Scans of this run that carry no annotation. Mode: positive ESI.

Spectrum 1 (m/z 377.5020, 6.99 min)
279.161 4
313.070 100
314.102 22
315.080 28
333.210 8
334.221 4
359.142 22
360.178 7

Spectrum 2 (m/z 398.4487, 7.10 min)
131.087 30
161.111 70
253.120 27
267.204 27
271.143 31
273.229 28
279.126 37
307.107 27
339.141 27
362.250 39
379.188 100
380.103 41
381.204 64
396.255 41

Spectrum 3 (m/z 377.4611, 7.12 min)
253.214 5
271.006 5
289.141 6
295.021 7
307.191 9
313.098 100
314.085 14
315.132 17
332.216 5
333.198 6
349.260 6
359.223 24
360.187 6
362.337 5

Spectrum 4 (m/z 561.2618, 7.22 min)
163.163 20
181.204 17
185.145 16
199.153 95
209.108 9
217.139 13
227.115 11
245.115 75
246.189 9
263.107 39
279.172 10
280.092 10
281.085 100
282.045 14

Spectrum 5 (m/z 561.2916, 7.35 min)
203.094 23
245.122 24
281.056 24
475.227 24
498.146 33
499.107 40
506.180 25
516.188 32
524.279 25
542.122 59
542.296 31
543.241 74
544.143 54
545.160 100

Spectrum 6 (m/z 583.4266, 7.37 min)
302.164 14
303.114 37
376.200 13
403.261 14
405.206 14
421.224 21
439.263 17
440.134 13
510.596 13
526.227 15
564.161 34
565.173 100
566.181 47
567.216 40

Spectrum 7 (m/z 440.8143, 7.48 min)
279.174 13
281.135 15
285.180 13
343.110 11
363.232 11
387.212 16
393.243 11
403.249 17
405.227 66
406.234 13
421.228 71
422.255 31
423.235 100
424.235 23

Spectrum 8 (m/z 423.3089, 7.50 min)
199.167 29
227.156 23
245.118 47
263.108 16
279.105 12
307.184 12
309.141 11
335.159 16
353.196 13
387.182 21
403.222 12
404.238 25
405.215 100
406.170 27

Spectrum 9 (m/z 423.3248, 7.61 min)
293.151 14
299.099 13
325.188 20
327.160 23
335.206 19
341.163 38
345.204 11
353.140 100
354.190 26
365.245 15
381.207 12
387.245 16
405.242 99
406.206 26

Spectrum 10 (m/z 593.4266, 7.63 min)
199.160 46
245.061 37
263.102 62
281.128 28
365.114 26
529.133 29
531.223 30
574.154 100
575.043 33
575.252 53
576.006 52
576.302 29
577.287 67
578.219 30

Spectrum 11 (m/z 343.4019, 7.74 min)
170.090 9
171.189 4
240.245 100
241.177 12
241.935 6
248.085 4
253.147 14
275.033 14
283.143 6
298.240 4
324.044 10
324.291 6
325.150 19

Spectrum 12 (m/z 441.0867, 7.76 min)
265.146 14
267.193 50
268.179 10
283.165 21
284.161 34
285.158 100
286.153 21
316.101 10
403.241 17
405.235 18
421.249 63
422.208 23
423.244 51
424.230 10

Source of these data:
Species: Fungi
Acquired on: amaZon X
Study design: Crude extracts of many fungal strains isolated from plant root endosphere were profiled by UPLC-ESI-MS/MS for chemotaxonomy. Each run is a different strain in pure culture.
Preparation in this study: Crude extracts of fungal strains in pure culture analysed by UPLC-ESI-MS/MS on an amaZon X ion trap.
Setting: root endosphere isolate
Material: crude extract of pure fungal culture
Method: UPLC-ESI-MS/MS, amaZon X
Data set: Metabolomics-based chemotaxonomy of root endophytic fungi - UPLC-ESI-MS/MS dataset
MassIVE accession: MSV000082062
